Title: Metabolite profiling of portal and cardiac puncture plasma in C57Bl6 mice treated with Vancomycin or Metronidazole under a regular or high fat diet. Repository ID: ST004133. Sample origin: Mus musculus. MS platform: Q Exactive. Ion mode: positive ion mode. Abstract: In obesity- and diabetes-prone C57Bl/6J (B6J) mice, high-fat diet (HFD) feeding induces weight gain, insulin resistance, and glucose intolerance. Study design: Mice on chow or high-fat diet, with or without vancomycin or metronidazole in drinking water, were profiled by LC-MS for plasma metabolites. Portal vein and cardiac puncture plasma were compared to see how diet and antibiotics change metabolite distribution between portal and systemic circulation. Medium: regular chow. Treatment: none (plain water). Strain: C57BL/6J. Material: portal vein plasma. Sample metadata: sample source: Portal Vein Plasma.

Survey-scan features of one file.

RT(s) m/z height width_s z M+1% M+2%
96 144.981 2.8e5 5 - - -
96 353.118 2.3e5 4 - - -
97 172.114 1.0e6 5 - - -
97 460.360 1.1e6 3 1 30 -
97 446.345 9.9e5 3 - - -
97 746.498 6.2e5 3 1 46 16
97 723.423 4.3e5 3 1 42 -
97 279.230 4.2e5 6 - - -
97 367.282 3.2e5 4 1 26 -
97 632.432 2.3e5 4 1 38 -
97 572.412 2.3e5 4 - - -
97 530.366 2.7e6 3 1 30 -
97 413.287 1.1e6 4 1 26 -
97 397.292 1.1e6 3 1 29 -
97 149.023 9.7e5 4 - - -
97 532.382 9.4e5 4 1 31 -
97 558.396 7.1e5 4 1 34 -
97 556.271 6.6e5 3 1 32 -
97 429.319 6.4e5 3 - - -
97 732.483 6.3e5 3 1 52 13
97 544.382 4.2e5 4 1 39 -
97 437.284 4.1e5 3 1 26 -
97 458.344 2.9e5 3 1 29 -
97 395.276 2.9e5 4 - - -
97 251.045 2.2e5 3 - - -
97 515.355 2.1e5 3 - - -
97 518.401 2.1e5 3 - - -
97 222.096 2.0e5 6 - - -
97 444.329 2.0e5 3 - - -
98 227.199 1.5e6 4 1 14 -
98 518.366 1.3e6 4 1 28 -
98 418.314 1.2e6 3 - - -
98 512.283 6.0e5 2 1 33 -
98 299.256 5.9e5 4 - - -
98 204.086 5.2e5 5 - - -
98 395.204 2.0e5 3 - - -
98 430.313 1.6e6 3 1 26 -
98 279.157 1.2e6 3 1 15 -
98 489.208 2.4e5 3 - - -
98 344.225 2.0e5 78 - - -
